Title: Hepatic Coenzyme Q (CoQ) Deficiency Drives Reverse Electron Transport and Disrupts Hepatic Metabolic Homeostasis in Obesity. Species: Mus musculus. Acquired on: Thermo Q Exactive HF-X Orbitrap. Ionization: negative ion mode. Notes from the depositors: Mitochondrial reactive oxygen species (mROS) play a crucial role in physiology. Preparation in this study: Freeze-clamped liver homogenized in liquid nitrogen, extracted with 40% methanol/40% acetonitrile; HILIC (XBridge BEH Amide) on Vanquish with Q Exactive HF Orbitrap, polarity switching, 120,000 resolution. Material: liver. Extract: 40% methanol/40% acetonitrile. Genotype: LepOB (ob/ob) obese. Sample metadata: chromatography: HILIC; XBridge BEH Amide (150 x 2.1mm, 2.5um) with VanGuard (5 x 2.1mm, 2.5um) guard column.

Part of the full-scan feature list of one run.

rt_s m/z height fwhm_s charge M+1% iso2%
1070 174.955 8.8e5 181 - - -
1070 310.902 6.5e5 38 - - -
1070 292.892 4.8e5 36 - - -
1070 233.924 3.6e5 53 1 11 -
1070 292.946 3.4e5 38 1 3 3
1070 234.922 2.4e5 76 - - -
1095 95.980 4.7e5 137 - - -
1095 134.866 2.1e5 42 - - -
1097 94.981 8.7e6 140 - - -
1097 76.970 1.3e6 133 - - -
1097 176.984 4.0e5 168 - - -
1098 96.977 3.1e5 134 - - -
1107 203.834 2.5e5 79 - - -
1115 205.833 2.4e5 78 - - -
1117 119.017 1.6e6 147 1 3 3
1117 136.863 2.7e5 48 - - -
1118 82.030 2.5e5 50 - - -
1134 114.902 5.3e5 76 - - -
1134 134.973 5.2e5 107 - - -
1134 136.863 4.3e5 15 - - -
1134 149.109 3.8e5 131 - - -
1134 103.957 3.2e5 111 - - -
1134 149.945 2.8e5 105 - - -
1134 82.030 2.7e5 113 - - -
1141 247.843 5.4e5 54 - - -
1141 269.889 3.2e5 51 - - -
1141 271.888 2.8e5 51 - - -
1141 223.799 2.3e5 58 - - -
1142 234.762 7.7e5 36 - - -
1142 230.766 6.5e5 22 - - -
1142 136.863 4.5e5 14 - - -
1144 180.957 2.4e5 52 - - -
1146 232.764 1.2e6 38 - - -
1146 245.845 5.2e5 54 1 3 -
1151 230.766 6.3e5 10 - - -
1151 236.759 2.4e5 32 - - -
1152 134.866 1.9e6 41 - - -
1152 132.868 1.7e6 57 - - -
1152 136.863 4.5e5 9 - - -
1152 162.960 2.3e5 85 - - -
1152 99.006 2.3e5 17 - - -
1163 188.939 2.3e5 124 - - -
1246 154.948 3.0e5 39 - - -
1287 154.948 2.2e5 11 - - -
1297 154.948 2.5e5 9 - - -
